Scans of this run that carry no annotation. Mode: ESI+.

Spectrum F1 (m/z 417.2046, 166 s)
strong (>30%): 127.0473 155.0474
medium (5-30%): 70.0127 116.0296 120.0401 128.0506 156.0504 217.1078 302.1431
weak (<5%): 86.0482 110.0284 121.0436 263.1190 274.1349

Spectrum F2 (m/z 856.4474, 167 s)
strong (>30%): 284.1055 397.1979 643.3311 644.3353
medium (5-30%): 186.0946 285.1097 369.2023 398.2011 496.2734 497.2719 610.3174 611.3123 645.3349 856.4514

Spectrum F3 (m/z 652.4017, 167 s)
strong (>30%): 244.1070
medium (5-30%): 147.0412 169.1016 185.1353 197.1006 213.1338 245.1105 310.1967 314.1544 440.2427
weak (<5%): 70.0130 227.0774 409.2713 441.2437

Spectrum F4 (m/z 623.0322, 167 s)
strong (>30%): 540.0027 623.0317
medium (5-30%): 331.9387 351.9444 393.9587 413.9660 415.9617 455.9797 475.9867 477.9841 541.0045 558.0137
weak (<5%): 289.9245 353.9431

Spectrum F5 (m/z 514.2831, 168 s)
strong (>30%): 229.1310
medium (5-30%): 70.0132 159.0430 187.0427 230.1342
weak (<5%): 72.0289 86.0477 160.0462 183.1192 197.1028 231.1359 241.0955 286.1224 328.2083

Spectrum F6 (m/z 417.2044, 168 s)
strong (>30%): 127.0477 155.0473
medium (5-30%): 70.0131 116.0299 120.0404 128.0506 156.0506 217.1093 263.1190 302.1351
weak (<5%): 86.0493 110.0293 266.1068 274.1348

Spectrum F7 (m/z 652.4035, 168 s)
strong (>30%): 244.1073
medium (5-30%): 147.0412 169.1024 185.1358 197.1006 213.1342 227.0780 245.1087 310.1961 314.1561 440.2453
weak (<5%): 217.0924 337.0934 409.2697

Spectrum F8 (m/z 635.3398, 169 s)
strong (>30%): 217.0933 314.1553
medium (5-30%): 70.0134 86.0488 132.0647 197.1006 215.1131 225.0996 243.1115 259.0713 296.1416 315.1601 372.1642 419.2214

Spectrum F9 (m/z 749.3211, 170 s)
strong (>30%): 110.0284 116.0292 240.0739 282.0892 310.0887 421.1237 439.1376 567.2012 662.8237
medium (5-30%): 101.0274 253.1103 257.1017 456.1644 726.8549

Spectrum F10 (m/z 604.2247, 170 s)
strong (>30%): 184.0463 229.0734
medium (5-30%): 183.0630 185.0489 197.1012 230.0763 241.0600 255.0921 259.0706 328.1139
weak (<5%): 148.0277 188.0422 245.0552 457.1660

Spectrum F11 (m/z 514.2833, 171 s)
strong (>30%): 229.1309
medium (5-30%): 70.0133 72.0290 84.0328 86.0479 102.0114 110.0285 129.0628 159.0431 183.1192 187.0434 230.1341
weak (<5%): 157.0587 437.2130

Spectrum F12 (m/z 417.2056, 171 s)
strong (>30%): 110.0292 127.0474 155.0482
medium (5-30%): 70.0120 86.0483 116.0303 120.0405 129.0639 156.0513 207.0993 235.0948 259.1155 266.1071 315.1365

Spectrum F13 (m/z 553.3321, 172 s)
strong (>30%): 212.0769 229.1307
medium (5-30%): 70.0131 167.0491 183.1196 184.0788 195.0485 211.1178 230.1339 309.1298 325.1723 343.1851 440.2422 553.3332

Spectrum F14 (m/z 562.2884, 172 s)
strong (>30%): 229.1307
medium (5-30%): 70.0127 104.0093 130.0472 141.0288 175.0754 185.0623 203.0758 230.1342 245.0918 360.1832
weak (<5%): 86.0480 157.0639 316.1206

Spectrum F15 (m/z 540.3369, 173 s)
strong (>30%): 183.1197 211.1178 330.1878 427.2466
medium (5-30%): 70.0132 86.0484 126.0151 212.1239 233.1250 308.1806 312.1765 331.1897 428.2491 540.3383

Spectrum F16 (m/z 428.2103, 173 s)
strong (>30%): 70.0130 86.0485 101.0264 110.0289 183.1193 211.1186 215.1126 217.0929 235.0953 269.0873 302.1275 380.1606 380.6633 397.1534

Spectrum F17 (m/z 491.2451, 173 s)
strong (>30%): 70.0130 120.0404 199.0803 217.1082 227.0787 229.0948 245.1052 344.1684
medium (5-30%): 183.0829 228.0817 247.1064 345.1716 374.1611 491.2456

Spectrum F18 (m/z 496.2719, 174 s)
strong (>30%): 70.0126 183.1196 266.0938 351.1905
medium (5-30%): 120.0412 121.0437 183.0469 184.1226 229.0897 238.0971 267.0988 345.1749 352.1931 379.1865

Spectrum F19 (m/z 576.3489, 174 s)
strong (>30%): 110.0291 183.1197 211.1181 223.1307 251.1289 326.1926
medium (5-30%): 116.0296 178.1040 224.1339 229.1312 252.1320 327.1969 461.2812 576.3484

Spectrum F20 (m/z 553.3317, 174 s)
strong (>30%): 212.0773 229.1313
medium (5-30%): 70.0131 183.1198 184.0787 195.0470 211.1179 230.1334 309.1303 325.1722 326.1624 343.1863 440.2437 553.3313

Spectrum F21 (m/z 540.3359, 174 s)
strong (>30%): 183.1195 211.1179 427.2465
medium (5-30%): 70.0126 86.0491 126.0164 184.1230 195.0861 233.1265 308.1812 330.1894 331.1915 428.2505 540.3354

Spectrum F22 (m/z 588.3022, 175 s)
strong (>30%): 166.0546 169.1015 197.1003 263.1188 326.1561
medium (5-30%): 70.0127 120.0407 170.1059 181.0672 209.0656 264.1225 327.1601 392.1694 588.3024

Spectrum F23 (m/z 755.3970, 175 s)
strong (>30%): 212.0772 229.1309 440.2430
medium (5-30%): 86.0490 184.0783 213.0794 230.1337 316.1350 343.1848 413.1932 423.2156 441.2465 527.2434 755.3998

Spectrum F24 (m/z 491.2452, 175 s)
strong (>30%): 120.0404 199.0798 217.1082 227.0788 229.0939 344.1683
medium (5-30%): 70.0129 183.0825 228.0818 245.1048 247.1071 345.1712 374.1598 491.2448

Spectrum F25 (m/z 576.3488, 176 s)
strong (>30%): 110.0291 183.1195 211.1183 223.1311 251.1290 326.1924
medium (5-30%): 116.0298 178.1029 212.1211 224.1342 229.1302 252.1315 461.2820 576.3496

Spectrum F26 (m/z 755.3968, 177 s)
strong (>30%): 212.0770 229.1307 440.2434
medium (5-30%): 86.0486 184.0789 230.1337 309.1327 316.1357 343.1855 413.1944 423.2156 441.2453 527.2422 755.4020

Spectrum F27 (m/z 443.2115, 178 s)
strong (>30%): 70.0127 110.0291 116.0293 266.1425 274.1351 371.6766 377.1840 395.1939
medium (5-30%): 129.0641 182.0815 229.1309 298.1373 312.1368 327.1941

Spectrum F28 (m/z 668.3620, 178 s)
strong (>30%): 212.0777 229.1309 440.2432
medium (5-30%): 167.0505 169.1019 184.0787 195.0473 201.0972 213.0782 230.1334 326.1536 343.1821 423.2198 441.2457

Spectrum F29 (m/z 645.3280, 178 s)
strong (>30%): 217.1103 340.1197 425.2125
medium (5-30%): 86.0488 104.0092 181.0670 199.0782 209.0658 227.0775 229.0785 314.1543 341.1237 358.1288 645.3277

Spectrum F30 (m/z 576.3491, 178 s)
strong (>30%): 110.0294 183.1193 211.1178 217.0920 223.1303 229.1322 251.1290 314.1541 326.1933
medium (5-30%): 116.0297 169.1020 178.1045 224.1315 363.1631

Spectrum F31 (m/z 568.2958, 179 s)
strong (>30%): 169.1017 328.2087 338.1214
medium (5-30%): 70.0131 170.1042 197.1008 213.0614 231.1469 241.0592 255.0761 329.2120 339.1242 409.1990 437.1963

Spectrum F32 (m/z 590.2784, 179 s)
strong (>30%): 344.1683 477.1895 590.2786
medium (5-30%): 169.1011 197.1007 199.0803 217.1082 227.0780 229.0944 237.0986 345.1735 350.1918 378.1146 478.1931

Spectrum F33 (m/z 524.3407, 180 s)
strong (>30%): 169.1020 197.1002
medium (5-30%): 70.0126 86.0486 116.0294 170.1052 185.1348 198.1042 211.1176 213.1338 215.1128 310.1977 312.1768 313.1790

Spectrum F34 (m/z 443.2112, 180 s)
strong (>30%): 110.0291 116.0294 274.1338
medium (5-30%): 70.0133 120.0395 183.1189 217.1070 240.1067 266.1401 298.1367 312.1353 371.6813 377.1826 395.1942

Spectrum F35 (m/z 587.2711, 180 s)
strong (>30%): 227.0782 344.1680 477.1899
medium (5-30%): 169.1013 199.0801 213.0966 217.1079 229.0931 245.1063 328.2081 338.1194 345.1714 350.1904 491.2466

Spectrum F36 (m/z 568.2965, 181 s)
strong (>30%): 169.1018 338.1211
medium (5-30%): 70.0131 170.1050 197.1011 213.0608 230.0895 231.1462 241.0602 328.2087 329.2108 339.1245 409.1999 437.1964

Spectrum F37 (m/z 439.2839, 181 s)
strong (>30%): 116.0297 183.1197 211.1183
medium (5-30%): 70.0131 86.0484 110.0290 126.0144 184.1223 212.1204 229.1307 230.1332 324.2152 326.1924 439.2833

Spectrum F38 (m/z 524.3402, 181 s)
strong (>30%): 116.0297 120.0403 136.0380 169.1009 197.1002 217.1085 233.1050 245.1063 261.1026
medium (5-30%): 70.0138 185.1357 213.1331 263.1198 408.1819

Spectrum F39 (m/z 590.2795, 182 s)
strong (>30%): 199.0804 227.0774 344.1681 477.1902 590.2776
medium (5-30%): 86.0485 186.0948 213.0983 217.1085 229.0942 237.0962 245.1077 345.1712 350.1890

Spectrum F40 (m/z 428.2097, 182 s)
strong (>30%): 70.0128 101.0265 110.0291 217.0932 235.0952 266.1039 269.0880 302.1281 363.1642 380.1623 397.1561
medium (5-30%): 183.1195 296.1468 380.6655

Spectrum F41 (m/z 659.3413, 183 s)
strong (>30%): 169.0655 227.0785 344.1686 659.3412
medium (5-30%): 120.0404 141.0658 199.0804 217.1082 229.0940 245.1052 247.1071 316.1505 345.1714 491.2450

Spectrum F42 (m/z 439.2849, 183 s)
strong (>30%): 183.1197 211.1182
medium (5-30%): 70.0134 86.0483 110.0283 116.0305 129.0630 184.1236 212.1215 229.1301 324.2158 326.1913 349.1385
weak (<5%): 98.0140

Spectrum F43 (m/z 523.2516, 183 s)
strong (>30%): 120.0393 136.0386 169.1011 197.1006 217.1083 233.1059 245.1070 261.1034 263.1183 360.1799
medium (5-30%): 70.0130 116.0293 408.1845 523.2551

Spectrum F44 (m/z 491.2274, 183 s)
strong (>30%): 70.0135 104.0087 116.0292 120.0406 201.0783 217.1078 229.0771 245.1083 263.1185 376.1588
medium (5-30%): 181.0683 218.1115 377.1587 491.2270

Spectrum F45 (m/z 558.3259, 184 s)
strong (>30%): 263.1186 360.1798
medium (5-30%): 126.0167 171.1177 195.0843 264.1214 361.1829
weak (<5%): 70.0133 120.0416 129.0642 167.0868 199.1169 229.1313 362.1865

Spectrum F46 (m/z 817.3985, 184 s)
strong (>30%): 629.2420 727.2242 728.2230
medium (5-30%): 129.0645 213.0988 259.0715 353.1330 468.2406 580.1627 581.3281 630.2467 680.3987 695.4153 808.5018

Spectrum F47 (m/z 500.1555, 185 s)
strong (>30%): 263.1102 307.1035 380.1251 424.1164 453.1577 454.1618
medium (5-30%): 155.0480 261.0934 308.1051 351.0959 381.1253 391.1562 425.1202 452.1484

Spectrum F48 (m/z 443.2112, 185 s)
strong (>30%): 110.0290 116.0294
medium (5-30%): 70.0134 129.0639 182.0825 183.1194 211.1192 217.1064 266.1422 274.1371 312.1359 371.6769 377.1838 395.1934

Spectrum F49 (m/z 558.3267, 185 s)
strong (>30%): 263.1184 360.1802
medium (5-30%): 70.0130 120.0412 129.0634 171.1174 195.0852 229.1321 264.1223 361.1832
weak (<5%): 84.0324 86.0489 126.0175 199.1153

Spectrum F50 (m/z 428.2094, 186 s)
strong (>30%): 70.0131 83.9968 110.0286 120.0398 216.0975 217.0958 235.0915 269.0877 302.1283 363.1670 380.1609 380.6597 397.1537
medium (5-30%): 166.0278

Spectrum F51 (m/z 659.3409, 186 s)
strong (>30%): 169.0657 227.0789 344.1680
medium (5-30%): 70.0136 120.0408 141.0656 199.0796 217.1075 229.0941 244.1074 245.1069 345.1727 491.2475 659.3421

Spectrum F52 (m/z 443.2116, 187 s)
strong (>30%): 110.0292 116.0296 266.1415 395.1942
medium (5-30%): 70.0135 129.0633 155.0598 217.1078 274.1357 298.1382 312.1356 371.6760 372.1784 377.1836

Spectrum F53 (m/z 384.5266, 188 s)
strong (>30%): 70.0139 83.9955 101.0259 110.0291 155.0578 259.1145 266.1045 363.1647
medium (5-30%): 183.1191 207.0989 217.0944 249.0764 267.1105 315.1383

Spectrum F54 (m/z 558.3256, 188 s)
strong (>30%): 263.1188 360.1793
medium (5-30%): 86.0495 110.0282 129.0635 136.0382 171.1181 195.0835 199.1172 201.0959 226.0909 229.1334 264.1212 361.1836

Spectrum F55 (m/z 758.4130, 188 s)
strong (>30%): 344.1685 588.3002
medium (5-30%): 199.0794 217.1089 227.0785 229.0949 245.1055 247.1058 268.1459 345.1716 387.2278 491.2454 589.3058 758.4156

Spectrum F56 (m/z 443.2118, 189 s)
strong (>30%): 70.0136 110.0291 116.0298 266.1411 274.1343 371.6792 395.1920
medium (5-30%): 86.0505 120.0406 129.0620 217.1111 235.1066 298.1385 377.1797

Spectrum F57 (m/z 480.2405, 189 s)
strong (>30%): 109.0332 116.0292 208.1191 209.1017 227.0791 338.1579
medium (5-30%): 70.0132 102.0100 110.0331 153.1040 181.1046 210.1044 236.1185 310.1606

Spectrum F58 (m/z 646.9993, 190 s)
strong (>30%): 331.1469 428.2060
medium (5-30%): 120.0401 226.0938 266.1035 323.1577 337.0890 363.1674 419.7100 429.2071 558.2927 567.2982 616.8328 628.2922

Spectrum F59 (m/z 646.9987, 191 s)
strong (>30%): 120.0397 331.1474 428.2059
medium (5-30%): 212.1136 226.0955 266.1052 278.1324 323.1548 337.0891 363.1658 419.7133 429.2042 617.3300 628.2953

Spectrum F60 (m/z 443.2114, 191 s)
strong (>30%): 110.0287 116.0294 377.1812 395.1938
medium (5-30%): 70.0122 129.0635 182.0824 217.1083 240.1080 263.1203 266.1424 274.1354 312.1385 371.6778

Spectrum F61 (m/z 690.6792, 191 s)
strong (>30%): 331.1470 428.2063
medium (5-30%): 120.0411 195.0854 226.0931 229.1319 269.0901 278.1320 296.1440 323.1565 395.2189 397.1570 429.2076 673.3417

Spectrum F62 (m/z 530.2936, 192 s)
strong (>30%): 127.0477 155.0475 229.1313
medium (5-30%): 70.0131 120.0387 156.0501 230.1343 284.1210
weak (<5%): 110.0289 129.0638 217.1063 274.1355 302.1335 376.2104

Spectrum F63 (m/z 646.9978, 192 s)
strong (>30%): 331.1490 428.2068
medium (5-30%): 120.0406 226.0945 266.1040 278.1307 323.1542 363.1703 395.2208 419.7116 429.2074 567.2964 567.7972 616.8321

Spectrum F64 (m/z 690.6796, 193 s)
strong (>30%): 229.1303 331.1481 428.2055
medium (5-30%): 120.0401 195.0844 226.0945 269.0862 278.1329 323.1559 397.1549 429.2084 485.2363 673.3447 682.8560

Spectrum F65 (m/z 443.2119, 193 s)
strong (>30%): 110.0289 116.0289 129.0641 266.1390 274.1351 371.6768 395.1972
medium (5-30%): 70.0127 111.0327 120.0397 168.0793 217.1098 298.1370 377.1837

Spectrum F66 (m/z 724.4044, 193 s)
strong (>30%): 217.1089 337.2078 365.2062 480.2770 527.2792 724.4050
medium (5-30%): 155.0483 205.0912 211.1186 226.0925 252.1136 278.1285 323.1565 481.2837

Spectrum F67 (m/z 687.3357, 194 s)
strong (>30%): 229.1309
medium (5-30%): 70.0138 120.0405 212.0771 217.0572 226.0950 230.1340 288.1025 323.1584 331.1484 428.2062 440.2451 534.2135 673.3451

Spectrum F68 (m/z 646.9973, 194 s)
strong (>30%): 331.1466 428.2069
medium (5-30%): 120.0404 195.0854 226.0952 229.1298 266.1044 323.1584 337.0917 363.1648 419.7122 429.2085 616.8300 628.2998

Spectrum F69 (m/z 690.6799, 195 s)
strong (>30%): 229.1303 428.2054
medium (5-30%): 70.0126 120.0402 212.0768 217.0570 230.1351 288.1005 323.1571 331.1481 429.2080 440.2436 534.2160 682.8578

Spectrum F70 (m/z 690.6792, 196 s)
strong (>30%): 229.1305 331.1474 428.2065
medium (5-30%): 120.0401 195.0831 217.0567 251.1277 269.0873 296.1429 323.1568 429.2062 439.2843 440.2425 682.3518

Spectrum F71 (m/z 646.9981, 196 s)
strong (>30%): 120.0404 323.1555 331.1465 363.1644 428.2044
medium (5-30%): 226.0953 266.1038 419.7136 429.2027 468.2389 558.2911 607.8215 616.8262 628.2950

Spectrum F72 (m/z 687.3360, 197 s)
strong (>30%): 229.1308 428.2064
medium (5-30%): 120.0405 217.0552 223.1296 226.0946 251.1285 323.1559 331.1483 429.2097 439.2839 461.2822 485.2359 682.3594

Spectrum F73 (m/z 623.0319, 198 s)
strong (>30%): 477.9830 540.0024 558.0139 623.0322
medium (5-30%): 289.9246 331.9402 351.9463 393.9611 413.9667 415.9632 455.9800 457.9776 475.9882 541.0071

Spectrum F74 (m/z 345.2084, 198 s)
strong (>30%): 110.0287 223.1310 229.1308 251.1290
medium (5-30%): 70.0127 86.0486 138.0292 178.1026 183.1185 206.1009 211.1194 224.1324 252.1315
weak (<5%): 111.0329

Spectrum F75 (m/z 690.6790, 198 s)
strong (>30%): 229.1309 251.1281 331.1464 428.2057
medium (5-30%): 120.0410 223.1300 269.0860 323.1566 395.2177 397.1537 429.2100 439.2844 461.2814 682.8558

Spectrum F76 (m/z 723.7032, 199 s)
strong (>30%): 205.0918 323.1581 527.2791
medium (5-30%): 120.0402 226.0930 269.0868 296.1457 395.2173 430.2239 485.2373 528.2778 673.3423 682.3511 682.8584

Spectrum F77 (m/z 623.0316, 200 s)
strong (>30%): 477.9823 540.0027 558.0148 623.0315
medium (5-30%): 289.9260 331.9370 351.9462 393.9600 413.9666 415.9632 455.9809 457.9738 475.9879 541.0031

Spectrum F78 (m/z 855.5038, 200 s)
strong (>30%): 360.1797 397.2351 496.3085
medium (5-30%): 197.1018 263.1188 296.1785 298.1593 361.1826 369.2383 398.2379 459.2553 468.3116 497.3103 855.5040

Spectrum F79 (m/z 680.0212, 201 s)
strong (>30%): 120.0412 205.0916 226.0935 266.1024 323.1557 363.1650 419.7110 527.2782 528.2836 616.8289
medium (5-30%): 296.1417 395.2176 405.7138 468.2407

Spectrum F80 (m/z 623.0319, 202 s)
strong (>30%): 477.9834 540.0036 558.0135 623.0312
medium (5-30%): 289.9260 331.9389 351.9471 393.9609 413.9684 415.9634 455.9806 457.9740 475.9862 541.0060

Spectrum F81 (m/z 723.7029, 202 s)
strong (>30%): 205.0919 323.1552 485.2365 527.2784 528.2832
medium (5-30%): 120.0410 226.0940 269.0864 380.1627 430.2218 623.8114 673.3434 682.3522 682.8535

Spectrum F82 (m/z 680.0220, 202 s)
strong (>30%): 120.0404 205.0918 226.0942 266.1063 323.1557 527.2785 616.8315
medium (5-30%): 212.1136 296.1402 363.1628 419.7092 420.2167 430.2204 617.3372

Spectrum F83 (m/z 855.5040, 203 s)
strong (>30%): 360.1790 361.1826 397.2353 496.3100
medium (5-30%): 197.0997 263.1183 298.1594 369.2374 395.2562 398.2346 459.2540 468.3110 497.3090 855.5055

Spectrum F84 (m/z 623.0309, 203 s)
strong (>30%): 477.9834 540.0035 558.0132 623.0323
medium (5-30%): 331.9392 351.9471 393.9597 413.9672 415.9633 455.9801 475.9881 541.0067
weak (<5%): 289.9251 457.9754

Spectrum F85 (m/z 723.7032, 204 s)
strong (>30%): 205.0919 226.0957 323.1557 527.2789
medium (5-30%): 120.0403 212.1120 269.0877 295.1605 380.1585 397.1534 430.2217 485.2341 528.2807 673.3410

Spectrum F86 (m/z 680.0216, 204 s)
strong (>30%): 120.0410 205.0917 226.0953 266.1051 323.1564 363.1656 419.7131 527.2793 528.2823
medium (5-30%): 365.1236 395.2206 567.7968 616.8308 617.3292

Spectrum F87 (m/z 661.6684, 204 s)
strong (>30%): 244.1081 341.1683
medium (5-30%): 120.0398 147.0422 269.0869 296.1420 342.1701 380.1561 395.2169 397.1512 485.2332 533.7675 623.8145 632.8165

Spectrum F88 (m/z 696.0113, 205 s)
strong (>30%): 331.1462 428.2058
medium (5-30%): 110.0285 120.0409 195.0846 212.1140 323.1590 341.1639 395.2225 429.2002 493.2402 493.7315 690.3574 693.3950

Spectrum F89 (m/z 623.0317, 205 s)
strong (>30%): 477.9832 540.0024 558.0132 623.0317
medium (5-30%): 289.9253 331.9395 351.9473 393.9596 413.9673 415.9630 455.9804 475.9866 541.0062
weak (<5%): 457.9780

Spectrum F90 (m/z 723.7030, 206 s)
strong (>30%): 205.0919 269.0876 323.1557 527.2783
medium (5-30%): 120.0414 212.1149 380.1605 395.2150 397.1539 430.2210 485.2339 528.2812 673.3458 682.3543

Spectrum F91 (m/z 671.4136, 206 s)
strong (>30%): 473.2701 474.2753
medium (5-30%): 120.0404 217.1074 245.1064 279.1505 360.1797 376.2121
weak (<5%): 70.0126 171.1152 195.0845 342.1715 377.2162 475.2739

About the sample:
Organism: Pseudomonas fluorescens
MS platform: impact HD
Setting: growth temperature 30 C
Extract: water
Medium: DSMZ medium 830
Strain: DSM 106121
Dataset: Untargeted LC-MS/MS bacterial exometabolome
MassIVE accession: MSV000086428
